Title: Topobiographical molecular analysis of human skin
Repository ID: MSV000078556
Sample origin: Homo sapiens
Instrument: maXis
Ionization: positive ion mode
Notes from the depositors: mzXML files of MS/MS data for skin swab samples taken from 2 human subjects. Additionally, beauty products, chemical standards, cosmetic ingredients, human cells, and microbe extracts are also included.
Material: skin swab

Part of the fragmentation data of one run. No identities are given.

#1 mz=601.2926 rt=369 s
365.134 999
201.110 555
366.137 253
129.053 241
163.074 204
111.042 198
401.214 128
261.111 122
163.099 101
529.259 98
101.057 94
255.158 94
143.087 85
227.130 79

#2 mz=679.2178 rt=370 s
365.134 999
337.103 358
366.139 223
338.107 68
367.139 62

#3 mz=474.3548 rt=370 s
236.146 999
456.372 678
172.115 491
454.331 259
269.169 250
299.289 250
237.152 241
366.119 241
130.157 232
144.101 232
148.076 232
217.072 223
388.081 223
151.115 214

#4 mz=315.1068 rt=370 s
149.059 999
105.032 683
150.060 215
245.229 187
151.110 180
177.089 164
165.127 148
162.103 101
181.191 101
263.238 98
116.058 94
133.102 94
167.141 94
175.144 94

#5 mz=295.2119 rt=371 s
277.213 999
151.110 238
278.218 221
249.220 196
135.116 159
259.202 141
119.084 121
121.101 119
109.064 117
171.100 114
217.198 114
107.082 102
125.093 97
142.129 97

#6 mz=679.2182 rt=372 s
365.134 999
337.102 342
366.138 248
367.140 76
338.104 67
319.191 32
387.179 31
276.995 30
344.162 25
339.118 25
367.240 25
343.221 22
163.153 20

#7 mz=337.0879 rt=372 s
335.124 999
295.165 120
297.238 106
135.082 89
316.241 85
101.059 81
217.080 81
114.088 78
133.084 78
162.128 78
197.008 78
334.322 78
335.223 78
110.973 74

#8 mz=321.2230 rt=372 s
297.058 999
243.065 531
185.149 510
203.168 510
231.989 510
233.123 510
319.082 510
276.205 489
124.107 468
127.050 468
263.240 468
319.217 468
155.103 446
265.178 446

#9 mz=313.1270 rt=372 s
149.022 999
149.058 897
91.053 370
105.030 345
150.024 262
295.164 115
311.251 112
255.072 99
177.089 89
151.007 83
167.143 83
194.104 83
133.097 80
109.098 73

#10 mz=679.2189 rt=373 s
365.134 999
337.103 298
366.137 218
338.105 58
367.136 57
367.240 34
343.221 21
677.436 21

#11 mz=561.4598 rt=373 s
559.324 999
558.357 847
261.112 738
255.180 652
122.107 565
251.121 565
163.074 543
229.136 543
335.326 543
195.036 521
247.167 521
267.154 521
375.695 521
463.355 521

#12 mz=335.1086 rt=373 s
150.061 999
149.058 653
295.164 511
106.037 299
332.330 291
333.196 275
293.209 228
105.032 205
231.193 205
121.054 197
175.114 197
151.093 181
175.070 181
190.012 181

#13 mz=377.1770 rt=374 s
297.239 999
375.225 184
298.240 178
146.115 89
250.083 86
243.108 83
264.147 80
298.141 80
149.057 77
201.124 74
151.093 71
238.079 71
265.149 71
339.277 71

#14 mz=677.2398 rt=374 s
365.134 999
337.102 518
366.140 270
163.072 109
338.114 87
150.061 59
399.183 57
149.059 56
339.115 49
367.240 45
343.152 43
361.220 39
169.085 38
639.391 38

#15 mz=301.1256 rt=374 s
245.075 999
276.261 764
285.275 725
239.129 705
257.142 705
183.174 646
113.058 607
255.028 548
289.049 548
149.016 509
256.048 490
165.043 470
243.152 470
282.268 470

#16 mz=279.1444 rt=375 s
149.022 999
121.028 144
150.024 109
245.224 45
167.030 41
133.099 35
275.147 33
263.238 30
241.159 25
165.124 22
117.070 21
166.168 21
177.124 21
189.164 21

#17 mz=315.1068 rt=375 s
149.058 999
105.031 219
150.060 136
106.035 131
165.127 119
296.233 94
279.231 88
177.089 79
294.025 79
272.280 77
119.089 74
263.233 74
268.120 74
128.963 71

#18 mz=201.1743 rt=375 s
103.074 999
163.148 709
117.090 537
101.059 456
95.085 395
109.098 265
139.111 234
131.101 228
97.101 222
107.086 216
164.155 185
123.118 179
128.950 167
89.059 160

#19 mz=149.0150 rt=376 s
121.027 999
105.032 505
93.029 168
122.030 79
106.036 75

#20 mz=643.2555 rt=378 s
365.134 999
366.138 282
367.241 118
367.103 62
367.138 51
369.092 32
337.104 31
365.219 31
319.220 22
349.138 22
381.104 21
469.245 21

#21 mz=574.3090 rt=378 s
149.022 999
279.158 634
205.084 605
280.160 162
206.090 92
365.133 72
150.026 71
281.160 69
371.240 64
121.028 62
337.108 60
301.139 56
261.099 55
279.236 44

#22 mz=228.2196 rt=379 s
163.936 999
123.119 874
187.957 843
210.170 843
183.182 812
149.056 780
189.112 749
95.088 718
211.097 718
159.095 687
191.140 687
199.068 687
114.967 625
145.931 625

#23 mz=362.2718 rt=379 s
163.074 999
105.033 339
164.076 200
255.192 157
106.037 84
273.206 62
201.110 51
243.097 49
129.054 47
256.205 47
101.055 35
221.192 35
207.089 33
222.109 33

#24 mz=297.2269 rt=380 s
279.232 999
169.121 731
257.247 652
109.100 291
123.116 265
261.219 253
280.235 246
135.113 239
243.206 239
127.110 235
151.110 212
155.143 205
275.256 198
251.236 190

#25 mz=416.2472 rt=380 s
319.282 999
151.094 293
320.287 221
172.115 118
133.083 113
369.176 88
362.274 75
148.037 70
381.249 70
157.100 64
336.305 64
267.157 62
310.154 62
113.132 59

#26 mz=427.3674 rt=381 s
324.324 999
325.327 272
365.139 28
326.330 21

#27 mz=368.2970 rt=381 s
106.085 999
366.137 795
327.196 170
345.212 170
365.138 164
324.324 160
350.306 160
275.203 150
191.105 127
307.263 127
328.200 127
346.208 117
107.083 97
339.189 90

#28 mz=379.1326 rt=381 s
337.102 999
344.235 674
227.181 649
144.089 599
265.211 574
313.208 574
361.239 574
357.229 549
133.088 524
174.116 524
184.973 524
259.117 524
261.195 524
340.153 524

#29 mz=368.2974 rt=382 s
106.085 999
366.137 566
307.258 318
327.197 116
324.322 97
345.210 96
325.332 84
365.135 65
350.306 62
105.033 61
308.263 59
346.215 56
213.083 48
351.313 48

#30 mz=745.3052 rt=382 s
177.088 999
201.111 755
178.093 571
545.234 510
111.045 500
105.033 418
529.256 418
401.214 408
423.198 408
101.056 387
365.126 387
129.052 377
353.196 367
402.215 357

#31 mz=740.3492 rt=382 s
201.111 999
177.089 989
577.297 661
377.193 418
401.217 401
105.032 382
723.358 319
111.043 250
273.165 202
529.262 175
705.345 173
601.316 160
101.057 151
178.093 151

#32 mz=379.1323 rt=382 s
363.309 999
217.068 550
178.095 530
346.278 489
195.122 449
240.129 449
277.223 449
282.107 449
172.115 428
317.136 428
319.223 428
377.315 428
149.020 408
377.245 408

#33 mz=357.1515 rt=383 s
163.073 999
105.032 385
177.089 175
338.341 175
119.048 137
319.226 109
339.345 106
91.052 95
293.041 71
355.110 69
286.145 66
199.029 60
178.103 58
201.090 53

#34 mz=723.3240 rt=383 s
177.091 999
201.109 512
379.150 374
377.193 367
577.295 309
401.216 304
105.031 233
365.134 228
380.157 191
111.042 181
705.348 171
366.136 168
402.219 153
129.052 148

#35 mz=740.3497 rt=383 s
177.089 999
201.110 619
377.192 428
111.043 420
577.298 409
723.356 339
401.215 280
178.092 247
724.361 243
105.032 240
202.116 221
578.309 221
705.356 210
129.052 195

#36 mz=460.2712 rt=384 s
363.309 999
315.178 264
364.317 177
441.313 132
195.121 112
365.315 90
446.264 90
287.203 79
181.097 76
153.086 70
265.169 70
391.169 70
415.738 70
419.140 70

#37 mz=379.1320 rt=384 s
339.158 999
377.306 903
253.139 577
209.997 519
243.167 519
173.084 480
331.214 480
271.081 442
337.303 442
159.062 423
178.044 423
275.251 423
159.984 404
167.066 404

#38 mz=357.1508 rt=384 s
163.074 999
105.033 307
338.340 250
177.090 139
339.343 116
119.051 101
291.046 86
237.990 82
355.107 65
139.076 59
159.115 55
319.161 55
319.223 55
314.924 53

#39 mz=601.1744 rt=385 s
365.134 999
366.133 903
105.032 638
177.112 425
503.310 414
599.153 404
233.072 329
310.095 319
107.083 308
152.981 308
291.087 308
415.246 287
590.870 287
163.073 276

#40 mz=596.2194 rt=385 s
105.033 999
149.058 926
193.084 599
163.074 516
341.102 516
221.115 222
297.237 146
106.034 139
150.062 136
194.088 132
164.079 112
369.135 112
370.137 112
163.150 103

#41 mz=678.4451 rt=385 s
365.134 999
337.104 435
366.139 209
661.448 123
662.452 83
121.060 76
367.139 75
338.106 70
367.244 63
149.057 53
379.152 51
265.162 47
269.815 45
663.466 44

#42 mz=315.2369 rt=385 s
149.058 999
205.194 564
223.203 536
297.240 517
105.032 360
135.117 298
121.100 240
123.114 236
177.089 204
150.061 193
279.228 156
206.201 118
241.214 114
224.205 111

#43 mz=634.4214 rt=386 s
618.424 999
617.420 972
337.101 758
365.140 476
133.084 358
319.224 358
261.115 262
121.061 255
320.231 221
491.285 214
149.054 200
91.051 186
163.082 186
175.093 186

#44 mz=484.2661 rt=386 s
177.089 999
349.162 333
105.032 330
178.092 177
345.221 177
123.042 149
221.139 117
95.050 106
111.044 103
180.953 96
199.178 92
482.220 92
120.092 89
294.206 89

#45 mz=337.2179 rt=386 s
193.082 999
276.172 658
137.130 590
235.161 590
122.069 567
135.001 567
233.229 545
297.163 545
335.225 522
169.985 477
293.180 477
125.095 454
153.126 454
125.131 431

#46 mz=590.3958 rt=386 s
573.397 999
447.255 339
177.110 320
291.228 243
236.132 230
309.194 224
575.409 211
335.256 205
297.163 186
125.059 173
133.085 173
318.192 173
123.122 166
163.109 166

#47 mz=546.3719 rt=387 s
529.369 999
403.228 472
530.376 424
337.103 232
133.086 217
211.135 184
221.142 175
201.144 132
265.158 132
359.194 132
335.258 129
404.240 129
467.312 102
143.100 90

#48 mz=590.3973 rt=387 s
573.396 999
133.080 593
177.109 531
291.229 489
574.396 479
588.363 406
235.128 375
447.262 323
527.191 323
586.919 312
120.055 291
160.016 291
435.747 281
337.104 271

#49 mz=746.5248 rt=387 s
744.551 999
429.235 803
237.061 666
729.533 666
199.125 627
727.530 568
153.091 509
301.100 509
135.112 490
181.194 490
183.115 490
376.258 490
729.434 490
121.061 470

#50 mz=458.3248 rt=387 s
315.177 999
441.321 573
363.307 244
333.146 171
442.322 171
369.166 162
291.232 150
209.112 146
316.182 146
133.085 138
163.112 118
221.156 110
233.159 110
105.033 106

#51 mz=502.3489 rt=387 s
485.345 999
359.205 366
177.110 247
486.347 208
105.031 158
247.202 158
291.234 154
335.256 150
91.053 147
227.129 135
209.116 127
315.176 123
155.103 120
443.292 116

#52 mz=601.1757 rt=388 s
365.136 999
593.921 468
261.109 299
598.385 282
133.084 260
366.140 260
221.139 243
298.738 243
105.034 231
149.058 226
343.161 220
163.073 192
319.219 192
585.376 175

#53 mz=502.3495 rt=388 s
485.344 999
359.205 436
177.108 228
486.351 183
291.231 175
221.139 103
289.218 103
147.080 100
165.092 100
360.204 97
307.269 86
335.255 83
407.339 83
472.291 80

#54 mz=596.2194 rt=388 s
163.073 999
149.058 551
193.084 433
341.101 378
105.033 320
164.076 233
150.063 200
399.143 110
199.126 108
369.126 108
275.158 103
251.235 100
279.230 90
221.117 88

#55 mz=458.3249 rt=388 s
315.178 999
441.320 974
316.180 427
442.326 228
227.129 153
209.116 149
297.220 149
95.087 121
414.345 117
335.248 110
445.341 107
170.014 103
105.033 100
320.236 96

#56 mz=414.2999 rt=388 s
271.152 999
272.153 265
397.291 218
163.071 190
165.088 101
227.118 89
133.085 74
273.157 67
384.708 67
111.046 62
399.309 62
105.034 59
161.133 59
220.008 59

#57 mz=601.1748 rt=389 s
365.134 999
233.077 859
193.084 518
163.073 512
261.107 439
594.418 353
105.032 341
164.078 335
381.093 299
149.058 256
343.102 238
301.130 225
234.077 219
301.161 219

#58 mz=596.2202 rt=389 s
163.074 999
149.058 805
341.099 597
105.033 578
193.084 351
221.116 245
164.077 174
369.129 126
150.062 109
342.105 96
399.144 90
370.137 84
222.116 68
106.037 52

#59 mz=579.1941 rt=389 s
163.074 999
149.058 776
193.084 390
105.032 364
221.114 289
577.345 157
576.412 145
337.104 138
150.063 129
571.901 116
133.085 113
301.145 110
164.078 104
497.271 94

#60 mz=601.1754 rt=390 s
365.133 999
149.060 917
105.032 905
163.074 717
150.059 705
164.081 599
593.914 540
133.087 447
503.336 447
594.411 435
177.113 376
233.077 353
583.444 353
261.104 341

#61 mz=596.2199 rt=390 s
163.074 999
149.058 682
341.099 536
105.032 451
193.085 434
164.076 233
399.140 201
221.114 185
369.128 163
106.035 137
342.102 114
150.060 97
400.148 63
370.133 54

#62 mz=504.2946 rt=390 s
407.334 999
424.359 367
408.339 195
133.085 143
239.150 126
243.145 90
177.109 86
498.858 82
221.135 78
151.091 71
425.365 71
257.245 69
502.376 69
219.121 67

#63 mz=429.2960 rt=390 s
133.084 999
393.352 926
369.298 794
253.211 544
223.139 500
109.096 367
173.135 353
177.114 353
233.118 353
318.210 353
322.216 353
394.368 353
248.168 338
322.727 338

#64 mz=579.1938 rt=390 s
163.073 999
149.058 867
193.084 699
105.031 604
480.796 251
399.149 214
155.098 201
221.115 201
301.162 181
106.034 177
280.104 156
133.079 152
194.087 152
494.297 140

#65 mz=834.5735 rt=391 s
531.256 999
532.259 163
831.457 146
451.307 133
533.254 129
766.850 120
343.192 110
411.306 103
832.591 100
145.100 96
184.228 96
429.323 96
723.421 96
384.224 90

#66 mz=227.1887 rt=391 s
191.178 999
209.189 399
135.116 339
121.100 241
153.125 230
139.111 203
107.084 197
125.094 191
149.131 187
192.181 174
109.100 166
111.116 114
111.079 103
125.131 97

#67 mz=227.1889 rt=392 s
191.178 999
209.189 480
135.116 426
121.101 409
125.094 310
153.126 272
111.080 246
111.115 234
97.063 206
109.101 202
149.130 196
210.194 194
192.180 178
139.110 174

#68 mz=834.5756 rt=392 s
817.588 999
818.587 535
225.121 312
403.330 312
358.362 294
832.579 285
133.083 267
427.151 241
549.339 241
184.072 214
280.167 214
289.167 214
311.241 214
337.114 214

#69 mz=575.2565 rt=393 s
337.101 999
163.075 654
105.031 504
365.139 460
149.058 389
243.147 380
366.141 354
573.391 354
239.081 345
262.112 336
496.423 283
193.083 274
265.098 248
407.250 248

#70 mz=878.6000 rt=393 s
861.614 999
221.140 557
862.599 514
473.345 485
161.120 400
163.109 385
217.145 371
463.954 371
183.209 357
602.281 343
139.072 328
200.147 328
227.061 328
399.315 328

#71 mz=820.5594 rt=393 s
803.571 999
177.112 676
257.254 500
804.564 447
175.093 354
240.185 302
817.482 291
121.100 281
297.238 281
375.167 281
817.573 281
235.146 260
194.112 250
301.267 250

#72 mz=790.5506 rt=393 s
773.562 999
177.110 561
271.264 438
774.560 327
221.135 284
729.531 259
775.566 240
787.364 222
773.466 210
109.101 203
315.286 203
450.289 179
215.131 173
311.206 173

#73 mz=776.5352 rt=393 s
759.543 999
774.568 618
365.133 515
177.110 432
773.556 432
353.211 391
760.550 391
635.426 381
221.136 350
315.292 340
301.273 319
309.190 309
634.634 309
494.299 299

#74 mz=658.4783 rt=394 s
641.479 999
642.485 331
315.287 281
655.455 281
133.082 250
459.271 231
656.498 218
495.043 200
154.088 187
369.226 181
482.382 181
221.134 175
559.333 175
640.424 175

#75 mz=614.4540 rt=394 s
597.455 999
598.456 344
415.251 233
315.285 155
265.167 135
177.111 128
337.103 125
581.425 122
371.234 115
221.136 111
365.138 105
516.810 105
599.458 105
267.281 95

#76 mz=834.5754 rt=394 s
817.582 999
183.080 604
818.588 583
178.123 562
783.695 521
282.174 500
427.347 500
478.255 500
613.329 500
132.054 479
277.220 479
427.150 479
491.246 479
491.365 479

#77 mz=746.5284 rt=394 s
729.538 999
133.084 494
730.535 469
177.108 390
483.366 286
731.536 239
271.261 219
309.187 182
337.103 182
221.137 167
143.084 156
357.221 156
274.980 141
338.111 135

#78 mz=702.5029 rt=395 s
685.506 999
686.513 462
365.134 350
163.073 211
177.111 183
133.084 175
221.137 167
343.152 167
337.101 134
163.104 124
503.304 122
315.285 96
271.262 84
687.522 81

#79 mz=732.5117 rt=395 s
715.520 999
365.136 659
729.529 629
265.162 459
177.110 407
730.549 400
716.526 385
547.340 370
221.136 311
729.427 252
301.276 229
488.483 229
309.189 222
671.510 222

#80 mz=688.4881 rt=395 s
671.492 999
672.494 460
685.506 370
257.241 343
133.085 298
301.270 234
177.112 219
309.187 215
105.029 170
365.138 162
161.116 158
213.225 147
505.301 147
337.100 139

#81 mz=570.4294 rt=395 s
553.427 999
554.432 387
371.226 176
221.136 136
555.439 121
372.226 118
183.211 103
133.083 98
337.100 98
315.287 96
408.782 91
177.111 88
538.329 78
333.157 75

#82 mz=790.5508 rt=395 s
774.570 999
133.083 921
773.555 908
353.217 467
315.296 402
157.097 376
591.352 363
788.488 363
723.871 337
111.044 324
755.419 324
154.074 311
355.218 311
413.095 311

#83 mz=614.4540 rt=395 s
597.455 999
415.251 241
598.460 241
517.368 219
337.101 183
177.112 125
371.211 125
399.365 122
271.264 119
221.132 109
230.151 106
599.463 106
533.343 103
518.386 100

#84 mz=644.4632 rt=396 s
627.466 999
133.084 363
628.470 342
177.111 304
221.137 275
365.140 203
459.280 148
257.245 132
629.473 123
149.061 109
641.489 106
258.252 96
353.219 96
327.201 95

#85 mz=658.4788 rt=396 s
641.484 999
642.489 540
561.397 371
177.111 155
133.084 144
562.388 140
459.283 136
265.163 132
315.288 130
643.485 128
117.090 94
656.500 88
221.137 77
309.194 75

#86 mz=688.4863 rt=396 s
133.083 999
177.110 705
686.524 694
685.501 620
365.135 505
671.489 474
315.285 431
337.103 410
341.262 368
327.197 347
672.495 337
301.276 326
109.069 295
366.298 295

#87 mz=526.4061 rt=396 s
509.406 999
177.113 404
510.408 320
327.200 277
133.083 274
265.165 158
221.137 149
179.125 105
523.368 90
316.293 88
227.124 86
436.790 83
243.147 75
328.200 68

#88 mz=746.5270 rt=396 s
729.535 999
730.537 449
271.270 339
731.545 275
134.088 270
177.109 243
133.086 197
547.380 183
221.136 156
183.209 151
547.327 151
117.091 137
641.474 137
412.501 133

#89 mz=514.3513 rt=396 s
505.861 999
506.364 509
508.341 324
508.839 197
512.417 197
506.864 175
414.758 154
495.388 144
329.213 123
415.267 116
507.368 114
365.134 95
481.257 90
177.111 83

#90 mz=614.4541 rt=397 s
597.245 999
598.247 372
177.048 258
133.038 213
415.106 180
416.107 110
315.175 91
271.165 89
221.060 80
309.080 80
517.187 80
265.071 72
371.096 72
175.031 67

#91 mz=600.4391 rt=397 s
583.233 999
584.234 320
177.049 211
415.107 166
221.059 123
133.038 120
598.243 106
117.047 82
257.152 82
327.079 79
585.245 77
518.198 75
301.163 74
365.006 69
